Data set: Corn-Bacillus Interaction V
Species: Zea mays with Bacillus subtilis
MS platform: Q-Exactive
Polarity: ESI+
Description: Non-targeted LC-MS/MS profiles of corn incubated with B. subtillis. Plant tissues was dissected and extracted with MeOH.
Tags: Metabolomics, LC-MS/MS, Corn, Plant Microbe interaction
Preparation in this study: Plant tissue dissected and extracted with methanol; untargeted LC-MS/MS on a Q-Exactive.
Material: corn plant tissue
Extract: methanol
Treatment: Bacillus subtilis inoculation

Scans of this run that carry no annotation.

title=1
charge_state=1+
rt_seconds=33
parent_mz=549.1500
peak_mz    Rel. Int.
347.0951   12.4
281.0623   6.1
264.0585   13.9
240.0351   9.2
228.0366   17.8
226.0567   14.4
202.0276   10.9
201.0216   100.0
179.0507   11.8
177.0355   38.9
162.0234   4.4
131.0464   4.3
130.0508   6.0
129.0671   5.6

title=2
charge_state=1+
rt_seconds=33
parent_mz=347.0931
peak_mz    Rel. Int.
243.0552   11.7
242.0482   81.1
210.0222   28.3
201.1267   9.5
198.0250   16.5
196.0428   78.9
173.1311   17.3
171.0322   12.2
170.0271   100.0
166.0497   19.0
151.0410   10.3
142.0322   19.5
138.0553   17.3
86.0974    23.2

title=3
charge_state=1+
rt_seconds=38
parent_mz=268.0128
peak_mz    Rel. Int.
263.0071   100.0
244.9967   76.0
237.0280   17.0
219.0177   64.6
205.0020   27.7
201.0069   41.5
196.9924   14.5
186.9914   45.3
182.9965   15.8
175.0278   17.7
173.0122   71.2
155.0015   37.8
130.9818   48.3
116.9662   17.9

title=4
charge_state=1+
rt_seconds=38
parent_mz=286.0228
peak_mz    Rel. Int.
264.0109   8.6
263.0071   100.0
246.0000   6.8
244.9967   65.9
237.0282   10.3
219.0177   39.1
205.0021   10.8
201.0070   22.1
186.9914   22.2
182.9963   8.1
175.0278   9.7
173.0121   29.4
155.0015   15.9
130.9818   7.5

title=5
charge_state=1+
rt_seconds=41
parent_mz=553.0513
peak_mz    Rel. Int.
366.0214   15.4
365.0182   88.4
321.0279   17.5
299.0484   17.0
295.0486   16.5
281.0334   33.5
263.0114   51.1
244.9967   41.6
233.0333   20.7
219.0174   37.5
215.0227   100.0
213.0070   18.5
201.0070   29.4
197.0123   28.3

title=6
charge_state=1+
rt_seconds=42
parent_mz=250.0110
peak_mz    Rel. Int.
233.0036   21.4
230.9812   6.0
207.0244   100.0
205.0053   9.9
189.0137   12.3
186.9913   14.1
179.0294   13.3
158.9966   7.0
153.0183   20.8
139.0028   5.8
130.9818   8.8
125.0244   5.2
125.0010   5.3
104.1070   6.2

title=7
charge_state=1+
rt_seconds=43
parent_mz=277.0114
peak_mz    Rel. Int.
277.0128   16.1
248.9916   35.4
244.9916   12.9
233.0237   33.4
230.9813   91.3
212.9706   18.7
210.0073   16.5
205.0021   57.4
186.9915   99.9
177.0071   28.6
166.0502   10.7
158.9966   100.0
153.0184   18.6
140.9859   36.5

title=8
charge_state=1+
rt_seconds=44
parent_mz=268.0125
peak_mz    Rel. Int.
263.0073   100.0
250.9662   14.1
244.9968   71.5
237.0285   14.6
219.0178   62.4
205.0022   22.3
201.0072   36.4
186.9914   43.1
182.9968   14.8
175.0283   15.2
173.0122   66.1
155.0016   31.5
130.9818   46.3
116.9662   14.3

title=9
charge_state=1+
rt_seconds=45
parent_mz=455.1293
peak_mz    Rel. Int.
332.0821   21.9
317.0765   29.8
291.0915   27.7
263.0910   32.3
263.0071   24.5
258.0760   41.9
230.0853   27.3
219.0178   29.2
208.0604   78.1
203.0703   32.5
166.0499   80.6
152.0706   49.4
139.0411   21.7
138.0568   100.0

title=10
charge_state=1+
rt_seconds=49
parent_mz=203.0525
peak_mz    Rel. Int.
203.0525   50.3
181.9513   14.5
164.0363   12.5
163.9406   15.2
162.0097   14.1
147.0441   100.0
146.9636   9.0
139.9821   33.1
132.1035   13.2
128.9521   14.0
105.9359   4.2
97.0295    8.7
86.0965    80.4
84.9598    23.3

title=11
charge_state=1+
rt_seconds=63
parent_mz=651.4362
peak_mz    Rel. Int.
538.9183   4.7
534.9406   4.7
448.1419   9.2
447.1339   68.0
430.1113   15.1
403.1206   4.8
402.1164   7.5
316.0656   6.6
279.0656   36.5
262.0612   7.8
261.0546   100.0
235.0776   4.9
217.0666   7.4
188.0729   5.9

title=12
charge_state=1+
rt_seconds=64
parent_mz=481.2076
peak_mz    Rel. Int.
481.2030   27.4
320.1539   20.1
319.1514   100.0
319.1158   4.2
303.1310   6.3
302.1236   29.7
301.1446   2.5
278.1332   11.4
277.1291   54.3
277.0848   3.3
259.1230   9.3
188.0731   7.4
166.0515   3.5
140.0699   8.6

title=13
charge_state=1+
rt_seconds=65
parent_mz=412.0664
peak_mz    Rel. Int.
412.0724   10.3
391.0190   10.6
373.0086   4.1
363.0262   8.6
301.1434   4.5
233.9632   3.2
188.0725   3.6
140.0683   100.0
130.0665   3.1

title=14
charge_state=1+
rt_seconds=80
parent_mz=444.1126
peak_mz    Rel. Int.
417.0762   4.3
399.0641   5.3
324.1570   4.6
282.0649   13.2
269.0635   13.3
251.0702   5.1
237.0317   16.7
219.0209   4.6
209.0670   13.3
208.0604   100.0
196.0449   15.2
180.0672   5.2
171.0134   3.8
140.0690   4.5

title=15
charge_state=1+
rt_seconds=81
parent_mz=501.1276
peak_mz    Rel. Int.
261.0534   15.7
207.0461   8.7
189.0329   100.0
179.0505   9.4
177.0344   4.6
171.0240   9.5
166.0524   10.0
162.0240   10.3
143.0273   30.7
140.0681   43.2
138.0551   19.9
116.0171   4.9
104.0164   22.0
76.0226    11.2

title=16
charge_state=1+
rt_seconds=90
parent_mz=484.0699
peak_mz    Rel. Int.
346.0427   7.1
338.0930   16.4
330.0659   17.5
313.0559   13.0
312.0499   100.0
286.0749   14.1
268.0639   8.0
255.0327   20.8
222.0568   11.0
219.0326   21.6
211.0425   18.8
201.0211   22.0
167.0341   30.2
102.0916   31.2

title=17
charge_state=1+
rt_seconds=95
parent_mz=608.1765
peak_mz    Rel. Int.
414.2947   5.8
381.0798   6.3
317.0861   21.1
280.0680   24.8
238.0750   29.4
208.0601   37.3
197.0295   25.3
179.0180   7.3
171.0112   100.0
135.9799   6.0
130.0512   20.9
122.8512   5.6
97.0294    9.1
84.0453    7.8

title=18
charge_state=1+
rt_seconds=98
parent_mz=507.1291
peak_mz    Rel. Int.
475.0585   2.9
458.8492   3.3
364.1232   4.2
345.0807   15.3
327.0690   16.4
272.9745   3.1
241.0400   17.9
240.0325   100.0
240.0103   5.7
219.8666   3.0
202.1776   2.8
140.0696   4.9
129.1395   3.7
112.1127   4.6

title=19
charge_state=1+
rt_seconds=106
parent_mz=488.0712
peak_mz    Rel. Int.
442.0638   52.4
424.0543   54.1
382.0472   12.8
358.0493   10.1
341.0423   9.6
340.0344   60.2
322.0297   29.0
316.0334   100.0
298.0228   65.1
289.9824   11.3
256.0194   8.4
237.0318   43.9
219.0196   14.9
143.0028   8.5

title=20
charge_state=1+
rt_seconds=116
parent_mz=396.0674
peak_mz    Rel. Int.
296.0650   5.1
232.0523   3.9
231.0477   44.3
203.0524   18.8
186.0490   6.7
185.0420   100.0
178.0524   5.3
177.0568   4.6
161.0468   4.4
147.0459   2.6
141.0535   4.5
132.0443   8.5
97.0290    7.1
85.0294    6.6

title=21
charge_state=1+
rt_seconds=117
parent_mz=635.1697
peak_mz    Rel. Int.
529.2112   4.3
412.0374   5.3
411.1081   30.3
410.1060   100.0
409.1913   19.4
394.0265   6.7
380.0955   49.1
264.0779   6.2
263.1412   8.8
248.0568   21.5
185.0431   11.3
147.0835   4.9
120.0814   7.3
116.0716   17.7

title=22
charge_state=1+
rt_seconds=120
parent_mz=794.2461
peak_mz    Rel. Int.
243.0690   6.3
242.0658   51.9
225.0592   12.3
224.0554   100.0
212.0553   11.4
197.0638   6.3
196.0604   60.0
195.0486   2.1
194.0448   18.6
181.0368   10.5
166.0499   17.6
153.0544   4.5
137.0472   3.2
85.0285    2.9

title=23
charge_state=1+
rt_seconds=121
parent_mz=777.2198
peak_mz    Rel. Int.
242.0658   21.5
225.0592   13.1
224.0554   95.4
212.0553   37.6
197.0637   6.5
196.0604   60.4
195.0483   10.7
194.0448   100.0
181.0369   11.4
167.0534   7.9
166.0499   87.9
153.0544   5.4
137.0471   5.6
123.0441   5.0

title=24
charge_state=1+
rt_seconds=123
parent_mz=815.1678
peak_mz    Rel. Int.
533.0708   40.4
515.0609   94.1
324.0394   52.0
312.0378   62.3
310.0223   45.6
300.0386   85.3
294.0292   67.4
284.0447   41.5
282.0286   58.6
280.0169   55.9
272.0443   51.3
270.0279   58.0
254.0337   58.7
185.0418   100.0

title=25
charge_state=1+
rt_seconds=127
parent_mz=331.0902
peak_mz    Rel. Int.
286.0230   34.6
269.0162   7.9
268.0126   100.0
258.0284   9.2
250.0021   44.7
242.0338   8.3
240.0178   11.5
236.0031   8.5
227.0102   18.8
224.0229   22.4
208.9996   26.7
198.0073   8.8
102.9714   10.8
84.9598    58.7

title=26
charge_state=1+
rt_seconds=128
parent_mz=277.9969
peak_mz    Rel. Int.
277.9967   5.9
258.0283   2.5
248.0528   15.9
240.0180   3.3
228.0181   2.4
220.0582   7.1
193.0472   2.2
192.0633   5.5
166.0864   2.5
147.0805   2.3
120.9809   10.9
102.9703   23.9
86.0965    29.6
84.9598    100.0

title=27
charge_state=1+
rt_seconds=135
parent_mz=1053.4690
peak_mz    Rel. Int.
830.3261   3.8
807.3170   3.2
562.1981   20.3
561.1950   73.8
516.2679   28.9
515.2628   100.0
441.1577   2.9
339.0118   2.9
316.8549   3.0
186.1606   2.6
146.0057   2.7

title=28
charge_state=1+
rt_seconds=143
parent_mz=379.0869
peak_mz    Rel. Int.
379.0876   20.5
169.0472   100.0
157.0473   46.9
141.0522   60.0
139.0368   14.6
128.0446   20.7
127.0367   33.5
125.0209   35.5
114.0293   14.4
113.0210   54.8
97.0261    56.5
96.0183    49.4
95.0104    50.0
83.0105    18.5

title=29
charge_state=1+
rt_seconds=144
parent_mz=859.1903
peak_mz    Rel. Int.
441.0584   62.0
395.0573   22.6
312.0432   22.7
304.0182   22.9
294.0329   26.3
268.0175   23.2
265.0223   71.7
247.0125   81.3
237.0280   100.0
219.0178   91.5
184.0072   22.2
116.9871   19.8
98.9763    29.3
84.9598    35.5

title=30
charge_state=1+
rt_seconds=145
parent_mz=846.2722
peak_mz    Rel. Int.
777.3811   4.3
502.2132   6.4
410.1111   13.7
380.0919   25.3
379.0878   100.0
231.0514   28.6
185.0447   24.3
185.0294   5.3
169.0498   17.5
158.0571   4.1
128.0454   4.3
125.0223   5.9
113.0220   11.7
97.0270    6.5
